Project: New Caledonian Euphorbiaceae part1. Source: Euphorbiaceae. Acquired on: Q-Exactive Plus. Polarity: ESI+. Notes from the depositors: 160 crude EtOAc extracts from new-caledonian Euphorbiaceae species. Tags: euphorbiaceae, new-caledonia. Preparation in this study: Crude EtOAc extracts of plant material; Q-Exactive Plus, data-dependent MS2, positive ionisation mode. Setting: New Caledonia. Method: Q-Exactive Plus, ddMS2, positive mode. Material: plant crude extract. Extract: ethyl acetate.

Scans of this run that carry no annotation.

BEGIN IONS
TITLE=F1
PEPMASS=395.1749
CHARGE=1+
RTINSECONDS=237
98.097 100
99.100 5
182.154 13
249.146 18
311.117 51
312.118 6
END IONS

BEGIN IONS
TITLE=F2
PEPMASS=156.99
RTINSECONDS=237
53.940 4
72.938 4
74.938 31
78.997 8
92.948 11
97.008 17
102.092 6
106.992 42
110.071 5
113.964 4
115.964 100
125.002 55
126.955 7
133.975 20
END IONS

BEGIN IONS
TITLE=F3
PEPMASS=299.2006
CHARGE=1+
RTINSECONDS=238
95.086 10
97.102 9
133.101 8
145.065 26
147.080 12
159.080 80
160.083 18
161.096 10
171.081 7
173.097 11
185.096 13
187.112 6
197.096 23
199.112 16
211.112 15
212.117 6
213.127 6
225.127 10
239.142 11
241.158 6
267.174 14
281.189 10
299.200 100
END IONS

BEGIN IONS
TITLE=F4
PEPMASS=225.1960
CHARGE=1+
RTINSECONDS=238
61.040 11
83.086 13
100.112 88
101.116 4
143.118 18
225.196 100
END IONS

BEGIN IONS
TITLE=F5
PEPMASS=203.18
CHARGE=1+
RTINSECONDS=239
55.055 4
67.055 7
69.070 11
81.070 31
84.960 21
91.055 8
93.070 11
95.086 47
105.070 33
107.086 28
109.101 28
119.086 38
121.101 20
123.117 11
133.101 33
134.104 3
145.101 8
146.104 4
147.117 82
148.120 4
160.121 9
161.132 23
175.148 9
203.179 100
END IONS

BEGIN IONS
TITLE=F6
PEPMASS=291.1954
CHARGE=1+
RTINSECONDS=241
55.055 33
64.067 38
67.055 36
69.070 23
79.055 60
81.070 85
83.086 24
91.054 23
93.070 42
95.086 24
97.101 34
105.070 34
107.086 59
109.065 54
117.070 48
119.086 85
121.065 28
125.097 30
131.086 49
135.080 100
143.086 23
145.101 61
147.080 61
149.096 28
157.101 24
161.096 33
273.184 34
291.196 25
END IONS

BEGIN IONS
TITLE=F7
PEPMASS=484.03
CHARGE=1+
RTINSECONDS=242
135.044 9
266.958 10
284.969 5
382.984 99
383.988 15
400.995 7
410.979 100
411.982 15
415.011 6
428.990 10
END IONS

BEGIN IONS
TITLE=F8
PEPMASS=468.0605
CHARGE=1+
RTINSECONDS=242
232.974 4
238.986 10
241.002 9
248.971 5
250.986 28
266.981 38
268.997 100
270.001 6
284.992 13
287.007 16
367.012 14
385.023 22
395.008 28
396.011 5
399.038 6
413.018 85
414.022 12
417.049 5
431.026 7
END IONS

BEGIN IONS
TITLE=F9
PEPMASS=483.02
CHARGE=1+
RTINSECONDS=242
135.044 14
239.000 5
239.971 4
266.959 7
284.969 5
297.977 6
325.986 5
353.981 9
358.013 8
380.991 7
381.983 13
382.985 87
383.991 9
400.994 8
409.982 12
410.979 100
415.010 6
427.992 4
428.989 10
END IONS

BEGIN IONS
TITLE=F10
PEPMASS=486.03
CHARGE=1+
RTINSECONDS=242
135.044 6
210.990 5
229.000 6
238.984 21
241.000 5
245.011 6
250.985 5
259.011 14
263.020 12
268.997 11
273.006 14
291.015 11
301.001 17
319.010 12
328.995 14
347.006 6
356.991 25
375.001 11
382.984 6
383.988 46
384.985 100
385.030 5
385.987 14
402.994 23
411.983 44
412.979 78
413.980 12
430.990 34
END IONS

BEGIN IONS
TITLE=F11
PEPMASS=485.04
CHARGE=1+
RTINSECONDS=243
135.044 17
165.054 4
239.001 6
266.958 11
284.968 5
354.987 7
356.989 5
382.984 100
383.987 37
384.986 24
400.993 8
410.979 91
411.983 38
412.978 18
415.011 5
428.992 9
429.991 4
430.991 8
END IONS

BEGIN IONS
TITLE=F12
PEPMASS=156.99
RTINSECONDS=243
53.940 5
74.938 32
78.998 7
92.948 9
97.008 18
106.992 45
110.071 5
115.964 100
125.002 60
126.955 7
133.975 20
END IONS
